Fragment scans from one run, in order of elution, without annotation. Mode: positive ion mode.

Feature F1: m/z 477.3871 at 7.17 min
133.0854(27)  166.0872(7)  175.0945(9)  209.1234(6)  221.0685(6)  221.1350(6)
265.1602(10)  276.1645(7)  281.2406(8)  331.7361(6)  349.7727(9)  362.2194(15)
362.7221(9)  371.2381(6)  371.2840(6)  441.2759(7)  451.3478(6)  460.3241(7)
460.8288(11)  468.8441(100)  468.9879(12)  469.3454(74)  469.8482(33)  470.3532(6)
471.3224(48)  471.8230(33)  474.9643(6)  475.2763(8)

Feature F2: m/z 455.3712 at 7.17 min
97.1027(8)  102.0690(11)  117.0898(9)  124.0775(8)  133.0843(14)  139.0446(8)
141.1190(9)  161.1133(8)  166.0923(11)  208.1355(8)  219.0570(7)  221.1372(9)
241.2540(12)  254.1324(9)  295.6987(10)  297.0952(9)  317.7108(9)  329.3071(13)
333.1983(8)  340.2064(18)  348.7218(21)  349.2173(15)  350.2711(11)  351.2059(21)
352.2422(9)  371.7822(7)  377.2186(11)  438.3388(10)  438.8445(9)  439.3235(8)
446.8307(100)  447.3330(49)  447.8337(8)  449.3093(60)  449.8105(45)  450.3089(21)

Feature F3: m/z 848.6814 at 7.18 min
117.0972(87)  183.0865(87)  221.1394(96)  251.0435(87)  423.3283(87)  514.7563(91)
622.1680(91)  644.9767(91)  747.2584(100)  751.5280(65)  831.6040(61)  832.6158(61)
833.6147(83)  833.8776(87)  845.5315(57)

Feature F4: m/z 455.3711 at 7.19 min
133.0860(12)  144.0734(6)  177.1143(7)  188.1026(5)  221.1366(6)  222.1429(5)
243.1521(7)  254.1434(6)  285.2820(7)  330.2424(7)  340.2118(11)  348.7218(6)
349.0296(5)  349.2125(6)  349.7282(8)  351.2009(20)  352.2424(5)  352.7463(5)
377.2185(5)  438.3220(8)  438.8281(10)  446.8312(100)  446.9744(5)  447.3315(63)
447.4747(6)  447.5035(6)  447.8364(15)  449.3105(52)  449.8093(28)  450.3135(7)
450.8186(6)  453.3183(9)

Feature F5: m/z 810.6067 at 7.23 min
101.0586(44)  113.0571(54)  138.0852(38)  185.8897(42)  189.0911(38)  234.1479(56)
279.1875(38)  296.2038(42)  301.7778(42)  401.6551(44)  487.3280(44)  806.5980(100)
807.5159(28)  807.6094(80)  808.6306(44)

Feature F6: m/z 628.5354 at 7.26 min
113.0551(22)  133.0853(71)  134.0893(16)  163.1464(17)  175.0974(19)  177.1109(18)
178.1173(16)  197.2241(14)  210.1226(23)  221.1381(41)  223.1578(17)  285.2710(21)
310.3096(17)  329.3029(14)  332.2656(20)  337.1030(27)  337.2052(17)  338.2685(20)
347.1568(17)  349.2678(16)  358.6713(17)  365.1247(14)  377.3429(18)  388.0970(19)
415.2555(64)  417.2657(17)  498.0297(17)  502.3427(17)  523.1633(17)  523.4225(17)
611.4761(100)  612.4705(51)  613.4705(35)  616.3509(17)  626.3417(18)  626.8457(25)

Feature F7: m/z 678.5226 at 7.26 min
109.1013(16)  229.1463(18)  238.1566(15)  243.1289(12)  256.1253(18)  261.1097(14)
274.2119(19)  299.1589(21)  326.2697(17)  329.2193(15)  337.1046(12)  339.1036(15)
353.2137(18)  365.1393(100)  366.1407(29)  423.9347(17)  436.3707(14)  441.6820(18)
543.1085(15)  633.4722(14)  658.5313(24)  674.5394(32)  675.5325(50)  676.5235(13)

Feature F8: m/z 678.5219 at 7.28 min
99.0580(33)  176.1011(26)  178.1119(29)  199.1286(37)  220.0619(28)  234.1450(28)
243.2613(31)  311.3048(26)  337.1028(36)  338.1087(32)  365.1378(100)  367.1475(25)
468.3630(37)  498.2291(31)  504.6846(29)  604.0336(33)  657.4890(29)  657.5371(19)
658.4937(42)  674.5281(26)  675.5399(28)  675.6801(26)

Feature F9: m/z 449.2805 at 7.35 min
97.1008(8)  127.1526(8)  133.0871(13)  139.1478(8)  151.0998(6)  177.1107(10)
195.1216(4)  230.8677(6)  237.1418(7)  239.1489(48)  241.2498(8)  285.2755(16)
335.2617(6)  365.1329(6)  369.2989(22)  370.3042(8)  391.3463(6)  394.8743(9)
435.3671(100)  436.3694(9)  447.2014(6)

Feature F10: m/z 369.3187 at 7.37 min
207.2104(88)  268.1634(76)  268.8541(100)  285.2764(96)  307.6884(96)  326.2122(80)

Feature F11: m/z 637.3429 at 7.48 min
133.0925(18)  135.1249(15)  141.0718(17)  147.1167(31)  157.0813(18)  161.1288(16)
163.0142(17)  175.0167(26)  178.9488(14)  182.1196(14)  185.1235(16)  187.1144(16)
210.0996(14)  227.0478(36)  228.0431(15)  244.8984(17)  257.0584(14)  259.0545(15)
299.0557(14)  304.1762(18)  306.2742(17)  315.2744(19)  317.7078(20)  337.0215(96)
338.0242(16)  339.0276(18)  339.1796(15)  357.0427(15)  366.1348(15)  393.0853(16)
394.0850(14)  419.2361(16)  506.3075(14)  581.2433(100)  582.2390(22)  583.2546(15)

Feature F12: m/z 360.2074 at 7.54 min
105.0331(18)  163.0397(9)  163.0741(100)  164.0775(9)  257.0679(8)  269.8427(8)
275.8227(8)  281.2544(8)  285.2798(8)  317.8105(8)  319.0736(8)  347.0419(12)

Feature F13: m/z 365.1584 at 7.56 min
155.9321(96)  190.9026(83)  213.2262(87)  218.0903(100)  243.1007(74)  285.2730(83)

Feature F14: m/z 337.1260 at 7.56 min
105.0690(92)  131.9772(79)  134.9978(100)  185.1288(88)  239.2377(88)  253.9281(83)
335.1819(92)

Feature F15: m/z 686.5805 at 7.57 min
133.0870(30)  157.1236(32)  174.0466(27)  177.1097(37)  199.1707(28)  221.1395(87)
222.1431(27)  265.1616(22)  265.1959(27)  270.2478(23)  270.7939(32)  280.2217(37)
282.2856(30)  322.2456(23)  343.3233(37)  352.1867(26)  357.2003(30)  374.2056(24)
379.1949(30)  444.7581(32)  459.2803(27)  473.8520(23)  493.4081(23)  538.4294(23)
542.1680(27)  549.5023(24)  603.8724(29)  646.1041(24)  646.9584(26)  648.0360(26)
669.5153(100)  670.5204(55)  671.5252(28)  680.9773(24)  684.9208(26)  684.9832(33)

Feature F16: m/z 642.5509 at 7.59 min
109.0639(9)  111.1165(8)  131.0630(9)  133.0853(17)  164.8726(8)  172.0302(8)
177.1116(40)  199.0978(8)  206.9272(10)  219.1190(7)  221.1371(26)  237.1726(8)
239.1511(9)  252.0844(8)  262.1483(8)  265.1585(7)  293.2121(8)  319.3095(11)
343.3216(13)  347.3382(9)  368.2262(9)  372.2851(10)  415.2543(19)  493.8035(8)
497.3864(9)  499.0016(9)  527.3843(9)  528.2960(8)  547.0305(8)  612.1672(8)
612.2607(9)  625.4893(100)  626.4952(21)  627.4904(23)  636.9444(9)  640.5539(8)

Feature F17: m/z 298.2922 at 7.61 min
95.0846(10)  103.0772(10)  109.1002(14)  123.1140(9)  133.0827(8)  137.0941(7)
138.1320(8)  145.1207(8)  147.0768(8)  159.1381(17)  207.0273(9)  215.2021(8)
239.2332(24)  240.2351(8)  257.2469(100)  258.2505(21)  275.2586(37)  276.2658(5)
276.7083(10)  282.2789(8)

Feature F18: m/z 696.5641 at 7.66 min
127.0743(8)  133.0874(9)  193.0459(8)  221.1352(8)  222.1433(7)  232.1901(7)
283.1750(8)  291.2745(5)  309.2803(100)  309.8615(7)  310.1801(7)  310.2836(54)
337.1024(11)  339.1028(7)  365.1295(5)  410.2116(8)  415.2442(7)  505.2415(6)
521.0011(11)  533.2983(7)  575.1150(7)  616.6670(7)  623.8317(7)  659.3041(10)
679.4983(38)  680.4949(16)  693.4739(12)  694.5010(5)  694.6498(6)

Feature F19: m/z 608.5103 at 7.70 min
133.0919(6)  150.0574(7)  175.9560(8)  178.1040(8)  206.8785(8)  211.1295(8)
265.1376(9)  279.8623(8)  309.2773(100)  310.2764(18)  323.2129(7)  337.0955(7)
337.8150(8)  338.7292(8)  346.7307(8)  365.1347(10)  397.2406(8)  474.8392(10)
486.4025(10)  583.4261(9)  591.4425(21)  592.4583(12)  595.4545(5)  605.3242(8)

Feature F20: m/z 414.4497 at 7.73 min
187.0354(13)  267.8737(9)  273.0265(10)  352.3883(15)  366.4122(8)  378.4139(8)
396.4215(100)  397.4255(33)  411.3708(9)

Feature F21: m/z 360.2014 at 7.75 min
105.0335(37)  129.9885(6)  151.0918(6)  154.0139(6)  163.0747(100)  164.0807(16)
172.0536(6)  249.1824(6)  276.8074(6)  339.2198(5)  358.3096(5)

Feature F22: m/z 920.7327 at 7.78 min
155.9842(12)  199.9852(10)  233.7587(10)  239.9423(10)  245.9375(12)  247.9334(19)
259.9286(11)  269.8654(10)  297.9528(12)  299.9294(14)  321.9319(41)  328.9756(11)
331.9797(11)  339.9454(18)  341.9391(29)  342.9189(15)  348.9814(13)  359.2962(10)
411.9334(12)  413.9415(16)  451.9445(13)  453.9510(24)  454.9380(11)  523.9559(13)
545.9449(22)  563.9594(11)  564.9493(12)  565.9646(54)  566.9532(17)  583.9639(14)
657.9798(19)  677.9804(100)  678.9656(17)  789.9883(87)  790.9987(11)  807.9951(11)

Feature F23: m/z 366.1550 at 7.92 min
107.9641(92)  183.0141(100)  240.9351(76)  243.0959(96)  287.1836(96)  299.8813(80)

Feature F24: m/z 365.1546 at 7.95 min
159.1135(79)  167.0831(82)  203.1862(79)  243.0980(100)

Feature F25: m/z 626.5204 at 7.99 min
133.0827(45)  137.0546(52)  173.1165(34)  177.1091(34)  188.9162(57)  191.1307(48)
205.1064(52)  212.1389(64)  221.1353(75)  227.2041(55)  254.1372(52)  299.2968(34)
305.2902(45)  308.2936(34)  312.1965(43)  321.2754(36)  340.0844(45)  356.1978(45)
371.2386(45)  391.1854(43)  500.7930(43)  557.6368(52)  581.4681(100)  582.4901(50)
609.4647(43)  611.4844(41)  624.3597(48)  624.8804(43)

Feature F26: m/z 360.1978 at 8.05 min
105.0330(42)  163.0748(100)  164.0814(19)  219.0193(10)  255.0035(6)

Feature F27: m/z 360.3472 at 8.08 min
105.0341(11)  105.0697(21)  106.0367(18)  106.0709(6)  122.0946(7)  163.0750(100)
164.0810(5)  207.1159(6)  256.2715(6)  325.2396(6)

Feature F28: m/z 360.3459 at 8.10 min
105.0327(5)  105.0693(21)  106.0331(4)  106.0515(4)  106.0714(5)  122.0947(7)
123.0898(4)  123.1118(4)  162.9078(3)  163.0756(100)  164.0776(11)  164.1026(4)
167.0035(4)  168.9205(4)  212.9738(3)  226.9666(4)

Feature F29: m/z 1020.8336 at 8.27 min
141.9101(84)  215.1203(76)  262.9859(80)  322.9419(88)  530.8627(84)  621.9308(88)
650.8378(88)  708.1277(92)  722.3829(80)  1004.7573(100)  1018.5029(76)

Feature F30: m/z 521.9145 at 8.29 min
115.1136(25)  173.1543(38)  174.1542(18)  175.1333(16)  177.1078(13)  214.1505(15)
231.1916(25)  232.1930(13)  261.7108(9)  272.6949(8)  291.2218(16)  299.2433(8)
299.7334(8)  301.2134(18)  301.7192(8)  307.7477(9)  327.7689(10)  348.2801(9)
357.7756(9)  361.7200(8)  414.8268(8)  429.2688(12)  510.3910(10)  510.8918(100)
511.3983(31)  511.8935(32)  513.3690(38)  513.8727(26)  518.9743(8)  519.4045(52)
519.9086(52)

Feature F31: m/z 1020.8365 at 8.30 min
107.9621(50)  115.1106(55)  117.0911(53)  173.1489(63)  231.2016(55)  285.8274(58)
289.1039(66)  309.2247(53)  337.1029(53)  493.1742(50)  607.7971(53)  927.5888(50)
1003.7218(34)  1005.7151(37)  1018.7428(100)

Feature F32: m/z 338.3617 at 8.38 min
121.0995(73)  149.1315(81)  195.0870(77)  233.2728(81)  237.2462(73)  247.2311(81)
305.3146(100)

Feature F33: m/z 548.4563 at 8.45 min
115.1129(13)  117.0918(26)  174.1542(13)  175.9613(12)  214.1476(13)  231.1929(20)
233.0815(13)  250.2035(13)  272.1927(15)  289.2459(15)  295.8975(14)  298.7325(12)
299.2482(12)  301.2307(13)  309.2422(12)  327.7581(13)  330.2375(15)  379.2647(12)
381.1953(12)  388.2830(16)  411.9648(19)  415.2845(13)  515.9576(15)  539.4990(12)
539.9149(100)  540.4120(63)  540.9174(19)  542.3824(23)  542.8926(27)  544.3925(17)
546.5341(34)

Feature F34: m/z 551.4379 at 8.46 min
109.1012(14)  173.1507(21)  177.1475(12)  189.1514(14)  200.8635(18)  231.1933(40)
241.2037(15)  269.7139(13)  280.2650(14)  328.7642(15)  354.7397(13)  359.2663(15)
371.0931(15)  443.8572(13)  463.2655(14)  506.8309(14)  532.1049(15)  539.9140(32)
540.4089(74)  540.9121(14)  541.4323(19)  541.9228(13)  542.3906(38)  542.8874(43)
547.0266(15)  547.9097(14)  548.3193(14)  548.4234(37)  548.9255(100)  549.4299(23)
549.9255(17)

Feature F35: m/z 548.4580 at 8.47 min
115.1134(32)  117.0894(14)  173.1535(38)  191.1308(7)  212.1854(7)  231.1929(13)
233.1705(11)  243.1828(9)  255.2256(7)  269.7195(13)  270.2252(8)  289.2339(9)
289.2696(7)  298.7357(14)  299.2424(7)  309.2204(8)  327.7614(19)  328.7704(7)
347.2879(8)  356.7862(7)  357.2788(8)  414.8269(8)  444.3266(8)  539.9117(100)
540.4135(73)  540.9212(21)  541.4196(10)  542.3927(26)  542.8911(16)  543.3898(13)

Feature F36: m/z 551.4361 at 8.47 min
115.1117(18)  117.0877(18)  133.0874(12)  173.1549(20)  174.1332(12)  175.1356(16)
214.1545(19)  231.1937(21)  241.1976(11)  243.1777(21)  270.2220(13)  272.1999(12)
272.7015(11)  273.1679(12)  289.2374(15)  298.7403(12)  337.1011(11)  470.7413(12)
482.3553(12)  539.9089(39)  540.4150(100)  540.9178(41)  541.4139(19)  542.3884(76)
542.8927(17)  543.3938(12)  546.6773(13)  548.4244(52)  548.6678(11)  548.9290(77)
549.4299(43)  549.9262(27)

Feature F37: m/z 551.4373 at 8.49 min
102.0665(8)  115.1112(14)  117.0912(19)  118.0947(9)  173.1544(38)  214.1529(25)
231.1935(10)  233.1760(22)  243.1746(19)  269.7201(23)  272.1985(13)  289.2368(11)
295.2310(9)  296.7018(8)  309.2353(14)  371.1085(12)  532.4260(8)  538.4342(8)
539.5142(8)  539.9112(66)  540.4162(50)  540.9172(29)  541.4163(11)  542.3917(44)
542.8895(19)  543.8895(10)  548.3290(18)  548.4315(100)  548.9260(69)  549.4299(31)
549.9188(14)

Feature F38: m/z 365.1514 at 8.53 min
158.9634(56)  210.0535(100)  240.9631(80)  243.0967(96)  301.1706(92)  307.1552(76)
363.1547(76)

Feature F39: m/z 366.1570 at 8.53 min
129.9864(38)  141.1107(29)  142.1140(36)  151.0993(43)  243.1023(100)  281.1212(39)
319.8804(39)

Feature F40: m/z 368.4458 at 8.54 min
107.9659(19)  123.0855(15)  130.0568(18)  147.1156(19)  207.1191(15)  217.0906(21)
217.1667(19)  223.1699(16)  267.1522(18)  281.9487(17)  365.1416(17)  366.1402(100)

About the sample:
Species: Homo sapiens
MS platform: maXis
Preparation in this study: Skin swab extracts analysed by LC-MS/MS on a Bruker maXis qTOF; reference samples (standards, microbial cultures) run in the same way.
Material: skin swab
Data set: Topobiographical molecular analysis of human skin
